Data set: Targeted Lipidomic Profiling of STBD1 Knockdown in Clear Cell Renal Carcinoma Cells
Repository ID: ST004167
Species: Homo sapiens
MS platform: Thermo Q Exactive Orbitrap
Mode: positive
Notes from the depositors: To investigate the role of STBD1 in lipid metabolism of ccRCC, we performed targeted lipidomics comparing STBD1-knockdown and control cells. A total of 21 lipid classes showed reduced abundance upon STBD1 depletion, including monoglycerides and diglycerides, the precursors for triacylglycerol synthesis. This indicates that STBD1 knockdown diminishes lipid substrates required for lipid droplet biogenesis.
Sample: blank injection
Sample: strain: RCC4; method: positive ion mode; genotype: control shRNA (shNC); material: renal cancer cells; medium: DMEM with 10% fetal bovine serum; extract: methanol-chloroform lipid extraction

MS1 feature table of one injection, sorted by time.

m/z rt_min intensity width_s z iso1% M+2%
766.2211 2.82 2.5e4 11 - - -
239.2005 2.82 2.5e4 33 - - -
473.1957 2.82 2.1e4 8 - - -
453.2992 2.82 1.9e4 7 - - -
855.6341 2.82 1.9e4 15 - - -
702.5117 2.82 1.8e4 16 3 163 -
588.1586 2.82 1.8e4 10 - - -
781.5846 2.85 1.5e5 23 2 83 -
530.4057 2.85 1.3e5 13 1 41 -
371.1011 2.85 5.6e4 11 1 38 -
408.3683 2.85 5.1e4 11 1 24 -
854.6317 2.85 4.4e4 11 2 70 -
398.3629 2.85 3.9e4 10 - - -
483.2249 2.85 3.4e4 8 - - -
316.8699 2.85 3.2e4 62 - - -
639.1396 2.85 2.8e4 34 3 187 -
312.3259 2.85 2.2e4 10 - - -
393.3202 2.85 2.2e4 8 - - -
383.3994 2.85 2.0e4 8 - - -
445.4000 2.88 3.7e5 10 1 31 7
271.2266 2.88 3.0e5 11 1 16 -
417.3687 2.88 2.2e5 11 1 30 -
226.1800 2.88 2.0e5 11 1 14 -
209.1536 2.88 1.6e5 11 1 10 -
270.2426 2.88 1.3e5 11 1 18 -
244.1906 2.88 1.1e5 11 - - -
730.5680 2.88 9.8e4 11 1 30 -
487.4470 2.88 9.1e4 10 1 28 -
459.4157 2.88 8.2e4 10 1 26 -
236.1618 2.88 7.6e4 11 - - -
220.1669 2.88 7.6e4 11 - - -
811.6083 2.88 7.4e4 24 - - -
473.4316 2.88 7.0e4 10 1 26 -
334.3080 2.88 6.6e4 11 - - -
444.3799 2.88 6.2e4 11 - - -
249.1699 2.88 5.4e4 10 - - -
208.1696 2.88 4.9e4 11 - - -
386.3260 2.88 4.2e4 8 - - -
623.4526 2.88 3.6e4 6 - - -
206.1516 2.88 3.1e4 13 - - -
